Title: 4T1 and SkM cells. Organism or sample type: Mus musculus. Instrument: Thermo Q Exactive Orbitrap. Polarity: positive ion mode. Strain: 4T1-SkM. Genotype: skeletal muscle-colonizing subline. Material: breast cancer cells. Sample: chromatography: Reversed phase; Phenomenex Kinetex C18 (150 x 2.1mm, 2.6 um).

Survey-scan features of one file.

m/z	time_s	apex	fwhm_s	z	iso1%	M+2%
153.041	54	1.4e5	2	-	-	-
148.096	54	1.2e5	1	-	-	-
129.052	54	1.1e5	2	-	-	-
143.082	54	1.1e5	2	-	-	-
450.032	54	1.1e5	2	-	-	-
183.042	54	1.0e5	1	-	-	-
148.043	54	9.6e4	2	-	-	-
134.534	54	9.4e4	1	-	-	-
444.015	54	8.5e4	1	-	-	-
144.066	54	8.4e4	69	-	-	-
211.039	54	8.2e4	1	-	-	-
80.049	54	8.1e4	5	-	-	-
352.603	54	8.0e4	1	-	-	-
70.065	54	7.1e4	2	-	-	-
124.039	54	6.6e4	10	-	-	-
160.061	54	5.0e4	1	-	-	-
85.028	54	4.5e4	4	-	-	-
178.086	54	3.1e4	3	-	-	-
166.053	54	9.1e4	1	-	-	-
131.082	54	8.8e4	54	-	-	-
72.044	54	4.0e4	18	-	-	-
85.048	54	3.7e4	22	-	-	-
226.045	54	1.8e5	1	-	-	-
132.066	54	9.6e4	3	-	-	-
114.055	54	8.5e4	74	-	-	-
121.065	54	8.5e4	1	-	-	-
241.116	54	4.1e4	2	-	-	-
82.065	54	3.3e4	17	-	-	-
322.187	55	1.0e5	1	-	-	-
266.033	55	9.5e4	2	-	-	-
99.014	55	6.6e4	4	-	-	-
77.043	55	4.7e4	63	-	-	-
172.952	55	4.4e4	1	-	-	-
129.054	55	3.2e4	3	-	-	-
138.055	55	3.2e4	9	-	-	-
129.091	55	3.2e4	52	-	-	-
118.123	55	2.6e5	2	-	-	-
159.969	55	2.5e5	54	-	-	-
205.118	55	1.7e5	1	-	-	-
189.073	55	4.9e4	2	-	-	-
126.990	55	4.3e4	7	-	-	-
115.957	55	3.8e4	30	-	-	-
131.070	55	3.1e4	47	-	-	-
90.977	55	1.9e5	5	-	-	-
123.049	55	1.7e5	4	-	-	-
233.149	55	1.0e5	1	-	-	-
235.916	55	5.3e4	3	-	-	-
187.000	55	4.7e4	14	-	-	-
264.989	55	4.3e4	12	-	-	-
168.961	55	3.3e4	11	-	-	-
173.916	55	3.0e4	11	-	-	-
170.958	55	2.8e4	37	-	-	-
96.922	55	2.5e4	5	-	-	-
176.953	55	2.3e4	15	-	-	-
127.087	55	2.0e4	2	-	-	-
120.023	56	1.1e5	11	-	-	-
194.096	56	3.4e4	46	-	-	-
89.071	56	3.2e4	11	-	-	-
219.987	56	3.2e4	18	-	-	-
222.888	56	3.1e4	2	-	-	-
121.072	56	2.2e4	2	-	-	-
210.933	56	2.2e4	13	-	-	-
140.082	56	1.8e4	1	-	-	-
260.160	56	4.4e5	1	-	-	-
306.081	56	2.6e5	1	-	-	-
198.087	56	1.8e5	2	-	-	-
110.522	56	1.1e5	4	-	-	-
213.978	56	3.1e4	4	-	-	-
151.112	56	2.3e4	3	-	-	-
339.192	57	9.6e4	1	-	-	-
232.129	57	4.8e4	1	-	-	-
314.146	57	1.9e5	1	-	-	-
215.561	57	3.3e4	1	-	-	-
195.099	57	3.3e4	10	-	-	-
238.165	57	4.2e5	2	-	-	-
138.043	57	1.9e5	2	-	-	-
174.534	57	1.8e5	1	2	24	-
189.123	57	1.7e5	2	-	-	-
559.150	57	1.3e5	1	-	-	-
307.044	57	1.2e5	2	-	-	-
349.028	57	1.1e5	1	-	-	-
353.040	57	9.7e4	1	-	-	-
411.029	57	8.6e4	1	-	-	-
257.045	57	8.4e4	1	-	-	-
313.051	57	8.2e4	1	-	-	-
394.067	57	7.0e4	1	-	-	-
270.085	57	4.7e4	1	-	-	-
126.989	57	4.4e4	2	-	-	-
113.036	57	4.4e4	2	-	-	-
146.118	57	4.3e4	1	-	-	-
147.990	57	2.9e4	46	-	-	-
211.169	57	2.8e4	46	-	-	-
176.013	57	2.6e4	45	-	-	-
241.973	57	2.6e4	12	-	-	-
123.117	57	2.5e4	47	-	-	-
139.963	57	2.5e4	39	-	-	-
405.010	57	2.3e4	3	-	-	-
103.039	57	1.8e4	4	-	-	-
150.113	58	4.1e5	2	-	-	-
198.007	58	2.4e5	1	-	-	-
